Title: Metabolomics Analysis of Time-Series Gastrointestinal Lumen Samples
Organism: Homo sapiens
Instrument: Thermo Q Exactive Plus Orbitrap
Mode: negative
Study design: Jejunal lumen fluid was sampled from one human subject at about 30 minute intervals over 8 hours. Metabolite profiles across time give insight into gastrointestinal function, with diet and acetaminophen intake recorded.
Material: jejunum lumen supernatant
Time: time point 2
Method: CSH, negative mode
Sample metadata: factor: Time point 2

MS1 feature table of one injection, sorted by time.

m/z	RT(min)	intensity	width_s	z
135.0341	1.46	1.8e5	2	-
352.9277	1.47	9.2e4	7	-
374.8929	1.48	1.8e5	25	-
116.9268	1.49	2.0e5	41	-
135.0341	1.49	1.9e5	6	-
370.8670	1.49	9.1e4	4	-
212.0362	1.50	9.2e4	4	-
215.0807	1.50	8.6e4	6	-
116.9707	1.51	2.5e5	22	-
187.0960	1.51	1.5e5	3	-
213.0188	1.51	1.3e5	4	-
212.0513	1.52	1.9e5	16	-
201.0240	1.52	8.4e4	2	-
181.0077	1.52	7.8e4	9	-
240.8693	1.53	1.5e5	5	-
215.0668	1.53	6.7e4	3	-
118.9678	1.54	1.1e5	3	-
214.0646	1.54	1.4e5	5	-
496.8880	1.54	8.0e4	7	-
215.0811	1.55	9.9e4	2	-
434.8595	1.55	9.1e4	4	-
139.0053	1.56	3.4e5	5	-
395.2184	1.56	3.1e5	3	-
459.2948	1.56	2.7e5	4	1
409.2035	1.56	2.3e5	3	1
116.0237	1.56	9.8e4	4	-
157.0853	1.56	9.3e4	5	-
118.0281	1.57	1.0e5	2	-
211.2257	1.58	1.7e5	4	-
478.2919	1.58	1.1e5	3	-
215.0667	1.58	5.8e4	3	-
214.0646	1.60	1.4e5	4	-
121.0278	1.60	8.6e4	5	-
568.3594	1.61	3.1e5	2	1
312.8967	1.61	8.8e4	5	-
114.9346	1.62	2.0e5	12	-
215.0808	1.62	7.9e4	3	-
300.9109	1.63	1.1e5	2	-
418.9112	1.63	1.1e5	3	-
336.9084	1.63	1.1e5	2	-
